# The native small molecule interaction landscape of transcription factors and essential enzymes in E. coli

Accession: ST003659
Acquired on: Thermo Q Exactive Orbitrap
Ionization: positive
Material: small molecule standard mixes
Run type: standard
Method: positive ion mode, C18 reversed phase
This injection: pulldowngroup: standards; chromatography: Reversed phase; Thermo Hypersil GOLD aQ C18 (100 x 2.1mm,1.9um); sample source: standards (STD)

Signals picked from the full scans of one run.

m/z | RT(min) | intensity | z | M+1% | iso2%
315.048 | 2.67 | 1.0e5 | - | - | -
283.010 | 2.67 | 1.0e5 | - | - | -
194.974 | 2.67 | 1.0e5 | - | - | -
215.987 | 2.67 | 9.9e4 | - | - | -
253.987 | 2.67 | 9.1e4 | - | - | -
326.045 | 2.67 | 9.0e4 | - | - | -
233.010 | 2.67 | 8.8e4 | - | - | -
243.013 | 2.67 | 8.7e4 | - | - | -
284.009 | 2.67 | 8.5e4 | - | - | -
425.026 | 2.67 | 8.5e4 | - | - | -
379.929 | 2.67 | 8.2e4 | - | - | -
375.016 | 2.67 | 8.2e4 | - | - | -
256.003 | 2.67 | 8.0e4 | - | - | -
384.931 | 2.67 | 7.8e4 | - | - | -
288.993 | 2.67 | 7.8e4 | - | - | -
207.050 | 2.67 | 7.4e4 | - | - | -
283.031 | 2.67 | 7.4e4 | - | - | -
253.056 | 2.67 | 7.2e4 | - | - | -
275.039 | 2.67 | 7.1e4 | - | - | -
280.993 | 2.67 | 7.0e4 | - | - | -
345.009 | 2.67 | 6.9e4 | - | - | -
333.058 | 2.67 | 6.8e4 | - | - | -
207.060 | 2.67 | 6.7e4 | - | - | -
299.088 | 2.67 | 6.6e4 | - | - | -
250.964 | 2.67 | 6.6e4 | - | - | -
307.998 | 2.67 | 6.5e4 | - | - | -
305.064 | 2.67 | 6.5e4 | - | - | -
252.008 | 2.67 | 6.4e4 | - | - | -
287.053 | 2.67 | 6.0e4 | - | - | -
326.974 | 2.67 | 5.8e4 | - | - | -
241.987 | 2.67 | 5.6e4 | - | - | -
270.991 | 2.67 | 5.0e4 | - | - | -
181.966 | 2.67 | 5.0e4 | - | - | -
244.993 | 2.67 | 4.9e4 | - | - | -
369.943 | 2.67 | 4.9e4 | - | - | -
204.979 | 2.67 | 4.8e4 | - | - | -
191.089 | 2.67 | 4.8e4 | - | - | -
334.980 | 2.67 | 4.8e4 | - | - | -
374.902 | 2.67 | 4.8e4 | - | - | -
261.993 | 2.67 | 4.4e4 | - | - | -
225.993 | 2.67 | 4.4e4 | - | - | -
293.050 | 2.67 | 4.4e4 | - | - | -
377.017 | 2.67 | 4.4e4 | - | - | -
283.980 | 2.67 | 4.2e4 | - | - | -
256.014 | 2.67 | 4.1e4 | - | - | -
350.948 | 2.67 | 4.0e4 | - | - | -
397.939 | 2.67 | 3.9e4 | - | - | -
294.019 | 2.67 | 3.9e4 | - | - | -
248.985 | 2.67 | 3.8e4 | - | - | -
363.066 | 2.67 | 3.8e4 | - | - | -
225.132 | 2.67 | 3.8e4 | - | - | -
195.945 | 2.67 | 3.6e4 | - | - | -
284.034 | 2.67 | 3.6e4 | - | - | -
225.076 | 2.67 | 3.5e4 | - | - | -
255.032 | 2.67 | 3.5e4 | - | - | -
195.982 | 2.67 | 3.5e4 | - | - | -
394.956 | 2.67 | 3.3e4 | - | - | -
337.053 | 2.67 | 3.3e4 | - | - | -
269.993 | 2.67 | 3.3e4 | - | - | -
372.980 | 2.67 | 3.3e4 | - | - | -
303.082 | 2.67 | 3.2e4 | - | - | -
166.063 | 2.67 | 3.2e4 | - | - | -
340.990 | 2.67 | 3.1e4 | - | - | -
193.050 | 2.67 | 2.9e4 | - | - | -
305.157 | 2.67 | 2.8e4 | - | - | -
392.937 | 2.67 | 2.8e4 | - | - | -
322.952 | 2.67 | 2.8e4 | - | - | -
274.165 | 2.67 | 2.7e4 | - | - | -
265.253 | 2.67 | 2.7e4 | - | - | -
327.108 | 2.67 | 2.6e4 | - | - | -
226.984 | 2.67 | 2.6e4 | - | - | -
461.156 | 2.67 | 2.6e4 | - | - | -
476.307 | 2.68 | 7.0e4 | - | - | -
379.177 | 2.68 | 3.3e4 | - | - | -
363.166 | 2.68 | 2.9e4 | - | - | -
605.229 | 2.70 | 1.0e5 | 1 | 48 | -
409.187 | 2.70 | 2.9e4 | - | - | -
271.144 | 2.70 | 2.8e4 | - | - | -
418.129 | 2.70 | 2.6e4 | - | - | -
373.037 | 2.72 | 3.0e5 | 1 | 19 | -
237.006 | 2.72 | 2.6e5 | 1 | 10 | -
283.998 | 2.72 | 2.2e5 | - | - | -
243.113 | 2.72 | 1.8e5 | 1 | 18 | -
284.988 | 2.72 | 1.4e5 | - | - | -
270.019 | 2.72 | 1.2e5 | - | - | -
301.032 | 2.72 | 1.1e5 | - | - | -
273.037 | 2.72 | 8.7e4 | - | - | -
316.007 | 2.72 | 6.4e4 | - | - | -
269.024 | 2.72 | 6.0e4 | - | - | -
317.063 | 2.72 | 4.9e4 | - | - | -
305.027 | 2.72 | 4.6e4 | - | - | -
333.156 | 2.72 | 3.6e4 | - | - | -
267.897 | 2.72 | 2.6e4 | - | - | -
236.014 | 2.72 | 2.6e4 | - | - | -
255.018 | 2.74 | 2.8e5 | - | - | -
159.063 | 2.74 | 2.1e5 | - | - | -
295.082 | 2.74 | 1.8e5 | 1 | 15 | -
257.129 | 2.74 | 1.7e5 | 1 | 18 | -
293.983 | 2.74 | 1.5e5 | - | - | -
241.029 | 2.74 | 1.5e5 | - | - | -
250.984 | 2.74 | 1.3e5 | - | - | -
302.999 | 2.74 | 1.1e5 | - | - | -
330.994 | 2.74 | 9.8e4 | - | - | -
251.983 | 2.74 | 9.7e4 | - | - | -
239.040 | 2.74 | 7.6e4 | - | - | -
256.975 | 2.74 | 6.2e4 | - | - | -
370.915 | 2.74 | 5.0e4 | - | - | -
150.951 | 2.74 | 5.0e4 | - | - | -
237.077 | 2.74 | 4.9e4 | - | - | -
315.021 | 2.74 | 3.7e4 | - | - | -
227.022 | 2.74 | 3.1e4 | - | - | -
426.176 | 2.76 | 1.4e5 | - | - | -
287.103 | 2.79 | 1.4e5 | - | - | -
219.113 | 2.79 | 9.8e4 | - | - | -
349.052 | 2.79 | 8.2e4 | - | - | -
238.066 | 2.79 | 6.4e4 | - | - | -
414.941 | 2.79 | 4.9e4 | - | - | -
252.045 | 2.79 | 3.7e4 | - | - | -
195.066 | 2.79 | 3.6e4 | - | - | -
391.915 | 2.79 | 2.8e4 | - | - | -
253.016 | 2.81 | 3.1e5 | - | - | -
233.060 | 2.81 | 2.6e5 | - | - | -
285.055 | 2.81 | 2.4e5 | 1 | 19 | -
299.071 | 2.81 | 2.3e5 | - | - | -
295.011 | 2.81 | 2.3e5 | - | - | -
354.043 | 2.81 | 2.0e5 | - | - | -
261.055 | 2.81 | 1.9e5 | - | - | -
272.988 | 2.81 | 1.8e5 | - | - | -
404.056 | 2.81 | 1.8e5 | - | - | -
194.974 | 2.81 | 1.7e5 | - | - | -
379.097 | 2.81 | 1.7e5 | - | - | -
375.076 | 2.81 | 1.7e5 | - | - | -
381.009 | 2.81 | 1.5e5 | - | - | -
271.076 | 2.81 | 1.5e5 | - | - | -
201.034 | 2.81 | 1.5e5 | - | - | -
338.009 | 2.81 | 1.4e5 | - | - | -
221.985 | 2.81 | 1.4e5 | - | - | -
290.999 | 2.81 | 1.4e5 | 1 | 33 | -
358.038 | 2.81 | 1.3e5 | - | - | -
296.009 | 2.81 | 1.3e5 | - | - | -
208.990 | 2.81 | 1.3e5 | - | - | -
331.027 | 2.81 | 1.3e5 | - | - | -
299.044 | 2.81 | 1.3e5 | - | - | -
215.050 | 2.81 | 1.3e5 | - | - | -
289.086 | 2.81 | 1.2e5 | - | - | -
283.067 | 2.81 | 1.2e5 | - | - | -
361.037 | 2.81 | 1.2e5 | - | - | -
217.990 | 2.81 | 1.2e5 | - | - | -
214.108 | 2.81 | 1.1e5 | - | - | -
288.974 | 2.81 | 1.1e5 | - | - | -
400.048 | 2.81 | 1.1e5 | - | - | -
230.951 | 2.81 | 1.1e5 | - | - | -
236.985 | 2.81 | 1.0e5 | - | - | -
247.076 | 2.81 | 9.9e4 | - | - | -
396.054 | 2.81 | 9.9e4 | - | - | -
317.081 | 2.81 | 9.7e4 | - | - | -
225.007 | 2.81 | 9.6e4 | - | - | -
347.022 | 2.81 | 9.6e4 | - | - | -
356.056 | 2.81 | 9.4e4 | - | - | -
356.071 | 2.81 | 9.1e4 | - | - | -
371.045 | 2.81 | 9.0e4 | - | - | -
442.059 | 2.81 | 8.9e4 | - | - | -
286.014 | 2.81 | 8.9e4 | - | - | -
253.967 | 2.81 | 8.8e4 | - | - | -
313.050 | 2.81 | 8.7e4 | - | - | -
215.023 | 2.81 | 8.5e4 | - | - | -
267.035 | 2.81 | 8.3e4 | - | - | -
248.023 | 2.81 | 8.2e4 | - | - | -
232.006 | 2.81 | 7.9e4 | - | - | -
198.990 | 2.81 | 7.9e4 | - | - | -
217.001 | 2.81 | 7.9e4 | - | - | -
222.969 | 2.81 | 7.7e4 | - | - | -
277.003 | 2.81 | 7.7e4 | - | - | -
301.002 | 2.81 | 7.2e4 | - | - | -
329.014 | 2.81 | 7.1e4 | - | - | -
323.999 | 2.81 | 7.1e4 | - | - | -
295.998 | 2.81 | 7.0e4 | - | - | -
252.008 | 2.81 | 6.9e4 | - | - | -
168.042 | 2.81 | 6.9e4 | - | - | -
303.102 | 2.81 | 6.8e4 | - | - | -
230.995 | 2.81 | 6.7e4 | - | - | -
304.999 | 2.81 | 6.6e4 | - | - | -
269.011 | 2.81 | 6.5e4 | - | - | -
203.030 | 2.81 | 6.4e4 | - | - | -
224.050 | 2.81 | 6.4e4 | - | - | -
238.984 | 2.81 | 6.3e4 | - | - | -
247.040 | 2.81 | 6.2e4 | - | - | -
182.058 | 2.81 | 6.0e4 | - | - | -
278.011 | 2.81 | 6.0e4 | - | - | -
232.990 | 2.81 | 5.9e4 | - | - | -
235.964 | 2.81 | 5.9e4 | - | - | -
239.983 | 2.81 | 5.9e4 | - | - | -
315.073 | 2.81 | 5.8e4 | - | - | -
206.039 | 2.81 | 5.5e4 | - | - | -
220.977 | 2.81 | 5.3e4 | - | - | -
203.089 | 2.81 | 5.1e4 | - | - | -
271.011 | 2.81 | 5.0e4 | - | - | -
176.071 | 2.81 | 5.0e4 | - | - | -
289.032 | 2.81 | 5.0e4 | - | - | -
278.995 | 2.81 | 5.0e4 | - | - | -
